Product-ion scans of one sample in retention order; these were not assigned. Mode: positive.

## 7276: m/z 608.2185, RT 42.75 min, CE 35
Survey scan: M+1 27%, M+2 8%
393.1437	100
247.0753	83
205.0860	71
289.1768	68
428.9692	66
375.1290	34
411.1025	26
271.1494	21
181.0141	21
392.4836	18
591.3246	16
230.9280	15
446.2100	14
428.2520	12

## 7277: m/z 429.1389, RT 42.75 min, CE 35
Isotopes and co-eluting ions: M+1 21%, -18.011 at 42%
411.2895	100
393.0658	60
289.0582	36
205.0898	35
247.1370	24
271.2353	20
307.1614	16
383.2791	13
385.2511	12
267.1538	12
375.0885	12
363.9449	11
181.0238	11
399.2169	10

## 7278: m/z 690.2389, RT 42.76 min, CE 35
270.1671	100
271.1307	96
559.3840	52
420.3254	52
558.3848	41
421.2999	32
541.3249	30
288.2075	26
540.2558	23
289.2052	18
384.3922	17
403.1831	12
475.2092	11
385.3024	10

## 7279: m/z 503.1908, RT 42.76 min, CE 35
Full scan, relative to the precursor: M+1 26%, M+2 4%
489.5256	100
324.0529	91
485.4595	91
486.4312	56
340.6881	48
415.2864	38
357.2702	37
443.7392	30
371.2775	30
378.2657	30
475.4369	29
497.4279	28
217.0037	27
342.3466	25

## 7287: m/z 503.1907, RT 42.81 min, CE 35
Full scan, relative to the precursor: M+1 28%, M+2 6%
323.1662	100
311.2392	42
341.0681	21
161.0814	9
291.2156	8
175.0042	8
485.2942	7
217.0349	4
179.1118	4
187.1489	3
279.1442	2
199.1706	1
295.2259	1

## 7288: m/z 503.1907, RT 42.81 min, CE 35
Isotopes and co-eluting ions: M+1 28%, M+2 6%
324.2890	100
312.3005	39
342.1306	27
485.4417	23
486.2631	16
474.2069	13
291.0206	11
161.1453	11
453.5365	11
390.1361	9
311.1230	8
439.9739	7
424.0891	6
283.0667	6

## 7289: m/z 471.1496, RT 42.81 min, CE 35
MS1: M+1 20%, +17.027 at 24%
453.2161	100
452.2323	76
427.3292	20
309.1502	20
435.2342	19
290.3158	19
462.0662	16
320.9805	15
289.1437	14
434.2293	14
385.4157	9
223.1779	8
291.2236	8
425.1557	7

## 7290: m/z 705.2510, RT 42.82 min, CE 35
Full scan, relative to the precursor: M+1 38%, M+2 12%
435.3974	100
573.4542	30
285.1635	29
303.1942	21
555.4164	16
271.0560	12
417.3798	11
572.7791	6
267.2096	5
687.4177	3
261.2952	2
686.3159	2
313.0808	2
367.2680	2

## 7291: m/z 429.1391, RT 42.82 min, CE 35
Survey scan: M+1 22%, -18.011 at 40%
411.3607	100
393.0732	74
410.5052	46
247.2200	45
205.0558	40
289.1010	33
181.0305	19
375.1456	17
307.1649	17
249.0558	17
385.1255	13
420.3822	13
367.2503	13
419.3894	13

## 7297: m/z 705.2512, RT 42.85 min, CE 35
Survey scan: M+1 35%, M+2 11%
435.3253	100
573.2406	35
285.1348	32
271.1531	17
303.3062	17
555.3140	13
417.3445	10
261.1478	5
434.0723	4
399.2994	3
687.4554	3
267.2098	3
313.2552	2
415.2026	2

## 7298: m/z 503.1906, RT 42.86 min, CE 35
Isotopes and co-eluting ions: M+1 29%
324.2491	100
485.4209	21
323.2065	16
312.3184	16
311.2203	14
341.0929	14
477.4177	10
456.2655	10
342.1320	9
292.0869	7
193.1949	7
418.4947	7
161.9832	7
350.1369	6

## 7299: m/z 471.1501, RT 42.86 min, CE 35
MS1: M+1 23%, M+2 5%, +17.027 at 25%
452.2383	100
453.3174	94
427.2936	34
289.1035	31
307.0825	25
309.2479	24
333.2874	21
320.8882	18
461.8430	17
435.1972	16
426.2980	15
434.4007	15
223.0167	15
424.4543	14

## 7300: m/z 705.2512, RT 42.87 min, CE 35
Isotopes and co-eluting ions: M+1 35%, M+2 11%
435.3000	100
573.3098	35
436.3813	35
285.2069	29
574.4241	21
303.2792	18
271.1451	13
555.3228	12
417.2524	12
556.2849	7
286.2390	6
304.3129	6
687.5331	5
261.1918	5

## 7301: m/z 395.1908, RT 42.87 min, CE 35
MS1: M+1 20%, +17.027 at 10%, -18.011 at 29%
377.2309	100
351.2086	21
289.2845	19
291.2036	15
349.3163	13
367.2696	11
378.7791	11
147.0503	10
359.2076	10
365.2912	8
233.0729	7
273.2425	7
309.2861	6
231.0126	6

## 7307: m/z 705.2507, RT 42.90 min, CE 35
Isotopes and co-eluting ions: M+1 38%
435.3506	100
573.3920	47
285.2089	25
303.2088	23
555.3775	17
271.1028	15
417.4125	10
261.1535	6
434.4308	4
399.2455	4
572.7694	3
283.1610	2
267.1702	2
416.7985	2

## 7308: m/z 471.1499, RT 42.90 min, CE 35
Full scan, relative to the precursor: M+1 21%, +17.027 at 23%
453.3689	100
427.3103	36
452.1837	24
289.1613	22
333.2316	19
309.3061	15
424.5008	13
462.1983	10
439.3880	10
425.4673	10
301.0043	10
347.2088	9
450.2974	9
348.0854	9

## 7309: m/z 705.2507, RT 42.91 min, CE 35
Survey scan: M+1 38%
435.2567	100
285.2514	26
573.3020	25
436.3237	22
303.1567	18
271.1609	12
555.3173	12
417.3232	12
574.3963	10
267.2471	4
556.4079	4
261.2236	4
418.2403	3
286.1716	3

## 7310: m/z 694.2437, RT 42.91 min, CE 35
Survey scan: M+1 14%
271.1334	100
272.1740	78
561.2789	55
273.1782	55
423.2853	49
543.3257	46
422.2640	34
421.2335	27
289.1702	24
560.3205	16
404.2562	14
387.2830	13
405.2450	13
290.1700	12

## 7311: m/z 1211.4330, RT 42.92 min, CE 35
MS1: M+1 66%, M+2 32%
887.0558	100
1049.1010	83
1192.5427	77
1044.6292	71
1048.4742	43
667.1519	42
924.5638	42
677.5850	41
895.4979	41
1193.7262	23
1030.5208	19
711.7097	12

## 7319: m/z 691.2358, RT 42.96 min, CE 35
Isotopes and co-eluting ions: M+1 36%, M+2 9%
271.2106	100
421.4298	38
541.2382	28
559.3959	27
289.2119	22
385.3122	15
420.8201	15
403.2866	14
379.2643	7
253.2162	6
457.2004	5
558.7680	5
273.2285	4
247.1895	4

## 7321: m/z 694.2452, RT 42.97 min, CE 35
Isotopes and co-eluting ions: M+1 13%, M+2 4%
271.0914	100
272.0990	86
423.2642	55
273.1259	54
561.2769	54
543.2980	43
422.2606	42
421.2990	29
542.5156	23
289.2072	22
560.3525	21
386.2538	18
290.2225	17
404.3829	16

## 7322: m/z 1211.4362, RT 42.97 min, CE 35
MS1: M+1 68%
1049.6000	100
1167.0343	41
1065.9637	38
1105.6205	36
913.1506	29
852.6714	29
1174.9755	29
1019.9453	27
1023.8528	26
1041.4651	22
1175.7200	20
844.4301	18
647.1401	18
693.1083	18

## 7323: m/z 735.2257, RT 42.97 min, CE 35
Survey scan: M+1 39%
603.2657	100
333.1683	31
465.3284	20
315.1547	19
604.3343	11
411.2303	10
429.2515	7
297.1566	7
271.1759	7
447.2485	6
585.3218	5
689.3120	3
269.2129	1
393.2692	1

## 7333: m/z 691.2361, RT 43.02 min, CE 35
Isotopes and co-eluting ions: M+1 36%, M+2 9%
271.1997	100
421.2642	57
559.3452	33
541.3151	30
289.1119	21
403.3350	15
385.2961	10
253.1293	6
379.2507	5
457.2750	4
673.3243	4
313.3150	2
367.2725	2
439.1693	2

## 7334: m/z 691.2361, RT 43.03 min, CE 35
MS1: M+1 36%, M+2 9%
271.1264	100
421.2488	57
559.2797	32
289.1589	23
541.2594	21
403.2299	15
385.1410	15
272.0866	13
560.3648	10
542.2535	8
422.3909	7
457.2272	7
253.1701	6
247.2607	4

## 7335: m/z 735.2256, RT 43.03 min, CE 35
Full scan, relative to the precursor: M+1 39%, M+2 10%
603.2310	100
333.1582	27
465.2562	20
315.1245	19
411.1342	8
271.1275	7
297.1196	7
447.2823	5
429.2686	4
585.4449	3
689.3196	3
269.2506	2
379.2195	1
457.2588	1

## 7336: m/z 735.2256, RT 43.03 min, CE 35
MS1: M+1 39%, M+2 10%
603.2690	100
333.1705	33
604.3592	29
465.2594	21
315.1743	20
411.1995	10
271.0311	8
297.1216	8
447.1934	7
429.2105	5
334.2021	4
585.3299	4
689.2115	3
466.2887	3

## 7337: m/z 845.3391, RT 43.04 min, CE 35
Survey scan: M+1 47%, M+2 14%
813.3541	100
651.4057	39
683.2731	31
687.2899	26
812.4495	23
655.3527	22
629.3487	19
650.5125	10
795.4734	8
525.2211	7
686.5488	7
673.2081	7
682.3491	6
467.2399	5

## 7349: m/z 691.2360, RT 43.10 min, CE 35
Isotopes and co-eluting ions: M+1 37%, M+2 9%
271.1428	100
421.2828	58
559.2499	39
541.3629	28
289.1337	27
403.2843	18
385.1951	15
253.2374	9
673.3868	8
379.1757	8
457.2654	6
270.2332	6
247.1587	3
273.1480	3

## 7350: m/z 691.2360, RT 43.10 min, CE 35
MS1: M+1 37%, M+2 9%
271.1270	100
421.2424	52
559.2947	26
289.1176	24
541.3067	24
403.2930	18
272.1603	14
385.1990	14
560.4014	12
422.2298	9
542.2806	9
253.1903	6
673.2679	5
404.3241	4

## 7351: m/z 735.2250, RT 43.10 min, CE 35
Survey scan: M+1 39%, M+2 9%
603.2385	100
333.1835	29
465.1898	22
315.2033	19
411.1573	9
297.1445	7
271.2184	7
447.3332	5
429.3709	4
585.3488	4
689.3863	4
269.2177	2
393.2999	1
428.7613	1

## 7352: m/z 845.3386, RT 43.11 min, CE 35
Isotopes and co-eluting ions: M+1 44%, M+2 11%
813.4597	100
651.3248	49
687.2888	37
683.3980	30
812.5831	30
655.3320	28
629.2726	21
795.3306	11
682.4196	9
673.1913	7
633.3516	7
525.3160	7
647.3427	6
650.2573	6

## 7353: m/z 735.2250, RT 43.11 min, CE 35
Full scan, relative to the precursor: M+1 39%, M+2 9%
603.3052	100
604.2937	41
333.1896	36
315.1722	23
465.2635	23
411.1981	10
297.1548	9
271.1877	7
429.2523	6
447.2839	6
334.2355	6
466.3130	4
585.2631	4
316.2407	3

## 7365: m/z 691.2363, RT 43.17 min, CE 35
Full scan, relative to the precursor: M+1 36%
271.1246	100
421.2020	81
559.2866	57
289.1713	33
541.2625	19
403.2538	18
560.3818	18
422.3832	15
272.1457	14
385.1870	13
542.3657	12
253.1003	8
673.3646	6
457.1541	5

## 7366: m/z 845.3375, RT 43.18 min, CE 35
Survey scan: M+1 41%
813.4316	100
651.4193	50
687.3618	37
683.3975	37
655.3057	30
629.2370	27
812.4683	24
673.0606	13
650.4836	10
795.5261	10
682.4706	9
633.2523	6
525.1615	6
647.2054	6

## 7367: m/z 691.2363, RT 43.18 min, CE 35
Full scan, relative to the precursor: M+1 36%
271.1249	100
560.2786	93
422.2640	80
272.1415	69
421.2405	63
289.1905	40
542.2658	36
290.1801	23
561.3171	23
559.2275	18
403.2340	17
386.3190	15
404.3033	15
423.3008	13

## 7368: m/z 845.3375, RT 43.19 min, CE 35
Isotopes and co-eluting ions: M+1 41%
813.3516	100
651.2823	43
687.2501	36
683.2898	33
814.4063	29
655.2841	21
629.3048	18
652.3078	11
673.1370	10
795.3176	10
684.3379	8
688.2572	7
656.3870	6
525.2383	6

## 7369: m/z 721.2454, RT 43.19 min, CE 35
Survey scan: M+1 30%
271.2036	100
421.2458	96
589.4226	34
301.1084	33
571.4601	26
289.0883	19
259.2661	19
385.3452	18
403.2386	15
703.2729	12
588.7443	9
241.1533	8
487.2276	8
409.1185	7

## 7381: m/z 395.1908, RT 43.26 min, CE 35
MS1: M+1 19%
377.0359	100
231.0578	19
249.0914	14
376.4213	14
359.0784	10
147.0468	8
341.0657	6
128.9881	5
126.9225	5
333.2882	4
351.2388	3
358.3825	3
340.0537	2
187.1190	2

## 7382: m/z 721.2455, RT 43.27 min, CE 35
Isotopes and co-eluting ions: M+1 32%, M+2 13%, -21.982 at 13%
421.2728	100
271.1415	61
301.1226	37
589.3586	28
259.1530	25
571.3838	24
289.2138	14
385.2468	13
241.1502	13
403.2117	9
703.3704	7
420.3016	5
487.2766	5
253.2069	5

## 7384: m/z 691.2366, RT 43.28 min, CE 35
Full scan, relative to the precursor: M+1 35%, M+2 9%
560.2940	100
422.2878	68
421.3241	61
271.1348	48
289.1788	38
272.1340	29
290.1373	28
561.2593	23
559.2675	21
542.3242	14
423.3264	13
404.2947	8
403.2280	7
386.2955	5

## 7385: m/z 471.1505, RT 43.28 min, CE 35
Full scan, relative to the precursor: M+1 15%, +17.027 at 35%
453.1963	100
427.2789	57
452.2423	35
435.1012	29
333.2785	23
309.2504	19
385.0574	16
341.1825	15
291.2459	15
367.0683	12
289.1092	12
462.3716	11
399.1238	11
273.2565	9

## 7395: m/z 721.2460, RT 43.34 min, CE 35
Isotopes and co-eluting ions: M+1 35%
271.1120	100
421.2361	74
571.3597	37
589.2648	31
301.1131	27
289.2425	17
385.1868	15
403.2874	13
409.2719	8
247.2066	7
703.4148	6
259.2108	5
343.2801	5
487.2698	5

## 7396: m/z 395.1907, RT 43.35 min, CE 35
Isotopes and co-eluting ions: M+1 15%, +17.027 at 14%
377.0395	100
230.9514	18
249.0215	16
376.3803	13
147.0073	11
359.1899	9
341.0789	8
351.0439	8
126.9248	5
333.0858	4
129.1072	4
213.0854	2
248.3097	2
323.1614	2

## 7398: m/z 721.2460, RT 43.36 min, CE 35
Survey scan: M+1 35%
271.1330	100
421.2359	67
589.2990	31
571.3318	29
289.1583	21
301.1225	19
403.2639	15
385.2112	15
272.1255	13
422.2491	13
590.3512	11
572.2766	10
253.1297	6
703.3575	6

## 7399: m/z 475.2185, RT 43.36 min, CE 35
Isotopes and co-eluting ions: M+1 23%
457.1813	100
227.1716	65
395.2507	44
439.1292	31
413.2918	24
456.4627	23
209.0819	20
343.1958	10
191.1758	10
208.1926	7
357.2296	7
173.1013	6
327.2053	6
465.3157	6

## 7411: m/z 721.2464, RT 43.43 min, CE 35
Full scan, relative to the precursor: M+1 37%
271.1387	100
421.2264	60
589.2662	33
571.3013	32
289.1618	22
301.1237	17
403.2278	15
385.2380	11
272.1959	11
590.2622	10
572.3713	9
422.2458	9
487.2423	6
703.3009	6

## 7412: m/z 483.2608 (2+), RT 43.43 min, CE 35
401.3065	100
438.3138	98
565.3378	65
424.2421	31
400.4334	16
402.2723	15
447.3348	15
566.3937	12
564.5103	11
424.9140	7
446.6270	5
687.5711	5
381.3281	5
303.3409	4

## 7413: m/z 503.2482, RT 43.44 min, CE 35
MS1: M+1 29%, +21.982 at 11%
485.2278	100
441.3661	74
459.3062	31
371.1761	24
467.2813	22
323.1599	20
339.2427	17
457.0219	17
310.8556	16
473.0387	16
475.2095	15
341.2290	12
471.3336	12
303.1364	10

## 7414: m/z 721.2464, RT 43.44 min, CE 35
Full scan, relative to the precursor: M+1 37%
271.1467	100
272.1333	55
422.2700	49
421.2867	46
590.3281	40
572.2949	37
289.1588	22
573.3026	16
301.1588	13
404.2563	13
290.1284	13
571.3980	13
403.3010	12
591.3578	12

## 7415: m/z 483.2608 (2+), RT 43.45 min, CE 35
401.3200	100
438.2486	79
565.3679	64
424.2604	32
438.9568	24
402.3048	22
566.3443	20
447.3197	17
400.4546	14
564.5927	13
424.9986	12
381.1690	7
303.3219	5
277.1775	5

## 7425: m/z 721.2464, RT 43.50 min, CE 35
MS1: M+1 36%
271.1540	100
421.2511	56
589.3038	34
571.2867	30
289.1629	22
301.1173	18
403.2026	17
385.1920	15
272.2194	11
422.3734	8
572.3309	8
590.2590	8
487.1907	7
409.1699	6

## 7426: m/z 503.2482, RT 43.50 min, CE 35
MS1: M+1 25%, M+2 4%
485.3375	100
459.0909	22
494.0522	20
441.3736	17
381.2940	14
323.0939	14
340.9570	13
472.9791	9
311.3130	8
361.4402	8
484.0423	8
456.1026	7
317.2355	7
403.2607	6

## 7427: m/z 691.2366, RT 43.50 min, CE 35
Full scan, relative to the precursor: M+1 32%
559.1904	100
421.2383	76
271.1649	60
289.2730	50
541.2688	18
403.1551	10
385.1981	8
601.2583	5
457.2011	3
253.1772	3
673.4977	3
313.1275	3
367.1756	3
379.1808	2

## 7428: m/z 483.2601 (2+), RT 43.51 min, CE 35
401.3216	100
438.6153	60
565.3577	60
424.3635	35
437.9100	35
447.2742	19
400.4846	17
564.4966	12
402.3933	10
566.3176	10
687.5348	8
589.2963	7
381.1258	6
303.2226	4

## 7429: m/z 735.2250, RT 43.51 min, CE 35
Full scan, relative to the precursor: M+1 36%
691.2963	100
651.1707	55
717.1722	6
421.3025	5
690.3182	5
519.1686	3
271.1661	3
603.3333	3
559.1502	2
289.2374	2
565.1776	1

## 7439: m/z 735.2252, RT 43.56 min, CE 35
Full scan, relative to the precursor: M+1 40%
691.2712	100
651.1849	55
717.3361	7
421.3538	6
271.1275	3
519.2672	3
289.1512	2
565.2289	2
559.2789	2
603.2130	1

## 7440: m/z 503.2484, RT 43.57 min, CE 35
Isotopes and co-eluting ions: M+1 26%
485.3260	100
323.2379	62
341.3222	30
290.9951	13
459.2252	12
305.1881	12
457.0521	11
441.1590	10
426.9104	9
484.2391	9
427.5208	7
486.2202	7
437.4207	6
311.2230	6

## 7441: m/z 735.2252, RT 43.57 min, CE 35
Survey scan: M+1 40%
691.3129	100
651.2341	47
692.2751	16
652.1873	7
717.2297	5
421.2562	4
519.2971	2
271.1331	2
559.3383	2
565.1459	1
289.1768	1
603.2847	1

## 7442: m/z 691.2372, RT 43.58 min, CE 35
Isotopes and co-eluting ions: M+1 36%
421.3205	100
559.3438	93
271.0915	87
289.1083	52
541.2972	27
403.1328	16
385.2798	12
457.2091	5
253.1755	5
558.2587	4
379.2119	4
313.2689	4
475.2036	3
601.3067	3

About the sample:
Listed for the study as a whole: Petroselinum crispum, blank sample
Acquired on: LTQ-FT (Thermo Fisher Scientific)
Run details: tissue: shoot; treatment: cultivation shelf grown, 15N labeled; cultivar: Paramount
Study: LC-MS analysis of parsley
Repository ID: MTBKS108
